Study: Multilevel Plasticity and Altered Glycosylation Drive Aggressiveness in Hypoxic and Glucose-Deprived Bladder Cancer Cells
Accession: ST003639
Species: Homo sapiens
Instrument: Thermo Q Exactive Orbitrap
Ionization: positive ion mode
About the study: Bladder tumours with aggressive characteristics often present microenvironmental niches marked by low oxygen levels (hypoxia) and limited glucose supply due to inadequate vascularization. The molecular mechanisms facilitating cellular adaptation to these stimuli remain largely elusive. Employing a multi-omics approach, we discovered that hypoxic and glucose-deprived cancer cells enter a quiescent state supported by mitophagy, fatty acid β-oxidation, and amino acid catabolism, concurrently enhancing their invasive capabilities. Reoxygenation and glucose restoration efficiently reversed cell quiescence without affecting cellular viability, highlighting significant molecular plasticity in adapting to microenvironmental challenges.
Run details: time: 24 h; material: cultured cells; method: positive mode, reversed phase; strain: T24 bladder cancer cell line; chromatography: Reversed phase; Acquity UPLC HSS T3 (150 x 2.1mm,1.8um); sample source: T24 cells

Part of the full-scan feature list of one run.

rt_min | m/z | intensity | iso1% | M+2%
12.23 | 216.1747 | 5.9e4 | - | -
12.23 | 174.1356 | 4.9e4 | - | -
12.26 | 209.1536 | 4.9e4 | - | -
12.26 | 127.1120 | 4.2e4 | - | -
12.28 | 136.0377 | 2.0e5 | - | -
12.28 | 534.5022 | 4.9e4 | - | -
12.28 | 910.2341 | 4.8e4 | - | -
12.28 | 484.3938 | 4.5e4 | - | -
12.30 | 130.1228 | 9.4e4 | - | -
12.30 | 494.5003 | 5.7e4 | - | -
12.30 | 471.4755 | 4.6e4 | - | -
12.32 | 516.4284 | 7.0e4 | - | -
12.32 | 139.9877 | 4.9e4 | - | -
12.32 | 495.4759 | 4.8e4 | - | -
12.32 | 154.1227 | 4.7e4 | - | -
12.32 | 525.4873 | 4.5e4 | - | -
12.32 | 479.4263 | 4.5e4 | - | -
12.35 | 761.2189 | 7.0e4 | - | -
12.35 | 204.1020 | 5.9e4 | - | -
12.35 | 524.4530 | 5.4e4 | - | -
12.35 | 524.5182 | 4.0e4 | - | -
12.37 | 759.2198 | 1.6e5 | - | -
12.37 | 206.0997 | 5.1e4 | - | -
12.39 | 533.5289 | 1.2e5 | - | -
12.39 | 602.4956 | 1.1e5 | - | -
12.39 | 555.4973 | 5.9e4 | - | -
12.39 | 559.5296 | 5.0e4 | - | -
12.39 | 812.6133 | 4.9e4 | - | -
12.39 | 596.5413 | 4.6e4 | - | -
12.41 | 566.4961 | 2.7e5 | 32 | -
12.41 | 556.5117 | 2.4e5 | 29 | -
12.41 | 582.5272 | 1.9e5 | - | -
12.41 | 584.5416 | 6.2e4 | - | -
12.41 | 561.4677 | 5.4e4 | - | -
12.41 | 128.0818 | 5.2e4 | - | -
12.41 | 110.0604 | 4.5e4 | - | -
12.44 | 136.0117 | 3.1e5 | - | -
12.44 | 578.4960 | 2.3e5 | - | -
12.44 | 512.4940 | 2.1e5 | - | -
12.44 | 592.5114 | 2.1e5 | - | -
12.44 | 590.4960 | 1.7e5 | - | -
12.44 | 431.3517 | 9.8e4 | - | -
12.44 | 603.4582 | 5.6e4 | - | -
12.44 | 628.5105 | 5.5e4 | - | -
12.44 | 605.5134 | 5.4e4 | - | -
12.44 | 614.4986 | 4.4e4 | - | -
12.46 | 350.3414 | 1.3e5 | - | -
12.46 | 594.4772 | 1.1e5 | - | -
12.46 | 518.5014 | 6.8e4 | - | -
12.48 | 572.5405 | 7.1e4 | - | -
12.48 | 151.0368 | 5.3e4 | - | -
12.48 | 150.0434 | 5.3e4 | - | -
12.48 | 105.9541 | 4.1e4 | - | -
12.50 | 591.4989 | 5.5e4 | - | -
12.50 | 514.4830 | 4.5e4 | - | -
12.50 | 693.5600 | 4.3e4 | - | -
12.53 | 214.1261 | 5.1e4 | - | -
12.53 | 477.4287 | 4.4e4 | - | -
12.53 | 600.4816 | 4.3e4 | - | -
12.53 | 472.4879 | 3.8e4 | - | -
12.55 | 136.0134 | 3.2e5 | - | -
12.55 | 121.0511 | 2.6e5 | - | -
12.55 | 156.0515 | 1.1e5 | - | -
12.55 | 308.2792 | 6.9e4 | - | -
12.55 | 630.5260 | 6.4e4 | - | -
12.55 | 426.4093 | 5.3e4 | - | -
12.55 | 159.1573 | 4.1e4 | - | -
12.57 | 580.5115 | 3.1e5 | - | -
12.57 | 588.4808 | 8.4e4 | - | -
12.57 | 720.5508 | 6.0e4 | - | -
12.57 | 632.5414 | 5.8e4 | - | -
12.57 | 773.5864 | 5.3e4 | - | -
12.57 | 240.1804 | 4.1e4 | - | -
12.59 | 85.0767 | 7.6e4 | - | -
12.59 | 516.4559 | 6.2e4 | - | -
12.59 | 560.5383 | 5.5e4 | - | -
12.59 | 523.4729 | 5.4e4 | - | -
12.59 | 592.4600 | 5.2e4 | - | -
12.59 | 465.4288 | 4.8e4 | - | -
12.59 | 111.0206 | 4.3e4 | - | -
12.59 | 495.4759 | 4.3e4 | - | -
12.59 | 763.5919 | 4.2e4 | - | -
12.59 | 139.0611 | 4.2e4 | - | -
12.59 | 524.5183 | 4.0e4 | - | -
12.62 | 429.2399 | 3.1e5 | - | -
12.62 | 136.0108 | 3.0e5 | - | -
12.62 | 71.0863 | 2.7e5 | - | -
12.62 | 113.1328 | 2.6e5 | - | -
12.62 | 190.0499 | 2.2e5 | - | -
12.62 | 139.0808 | 1.3e5 | - | -
12.62 | 261.1485 | 1.2e5 | - | -
12.62 | 804.5505 | 7.1e4 | - | -
12.64 | 291.2528 | 6.4e4 | - | -
12.64 | 134.0603 | 5.3e4 | - | -
12.66 | 491.4263 | 5.6e4 | - | -
12.66 | 245.1358 | 5.0e4 | - | -
12.68 | 136.0042 | 2.1e5 | - | -
12.68 | 425.3045 | 8.7e4 | - | -
12.68 | 147.0917 | 8.1e4 | - | -
12.68 | 549.4287 | 5.1e4 | - | -
